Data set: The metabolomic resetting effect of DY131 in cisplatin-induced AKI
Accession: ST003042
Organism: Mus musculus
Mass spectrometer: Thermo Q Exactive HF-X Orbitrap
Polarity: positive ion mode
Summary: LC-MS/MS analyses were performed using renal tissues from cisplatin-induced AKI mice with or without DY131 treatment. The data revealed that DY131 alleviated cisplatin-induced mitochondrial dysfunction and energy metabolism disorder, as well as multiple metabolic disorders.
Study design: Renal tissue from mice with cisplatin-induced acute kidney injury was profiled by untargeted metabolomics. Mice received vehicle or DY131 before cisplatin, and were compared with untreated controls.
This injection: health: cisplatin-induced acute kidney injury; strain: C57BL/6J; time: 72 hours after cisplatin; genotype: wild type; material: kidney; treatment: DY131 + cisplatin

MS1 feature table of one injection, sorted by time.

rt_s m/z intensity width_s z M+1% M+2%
108 777.6 1.4e5 7 - - -
108 648.4 1.0e5 13 - - -
108 76.8 3.3e4 6 - - -
109 90.1 1.4e5 10 - - -
109 401.8 5.6e4 13 - - -
110 837.6 3.7e5 37 1 35 -
110 256.3 2.9e5 22 - - -
110 443.3 1.2e5 12 - - -
110 386.3 7.0e4 9 - - -
110 628.5 5.8e4 7 - - -
112 371.2 1.0e5 5 - - -
113 85.1 1.5e5 6 - - -
113 692.4 1.1e5 13 - - -
114 753.6 1.7e5 22 - - -
115 608.4 3.5e5 12 1 33 -
115 207.1 8.5e4 25 - - -
115 180.1 7.4e4 22 - - -
116 74.1 1.7e5 58 - - -
116 194.2 1.1e5 48 - - -
116 177.1 9.5e4 12 - - -
116 84.1 1.9e5 25 - - -
116 583.5 5.8e4 11 - - -
117 423.3 9.7e4 17 - - -
117 337.1 5.9e4 12 - - -
118 85.1 1.6e5 7 - - -
118 247.2 1.5e5 23 - - -
118 773.5 1.0e5 5 - - -
119 127.1 1.1e5 10 - - -
119 339.3 6.1e4 19 - - -
119 199.2 5.4e4 6 - - -
120 445.3 8.4e4 25 - - -
120 81.0 7.9e4 15 - - -
121 226.2 1.1e5 8 - - -
121 601.5 5.7e4 9 - - -
122 140.1 2.4e5 6 - - -
122 113.1 1.6e5 15 - - -
122 89.1 9.7e4 26 - - -
123 813.6 3.1e5 21 - - -
123 337.3 1.5e5 19 - - -
123 727.5 1.1e5 13 - - -
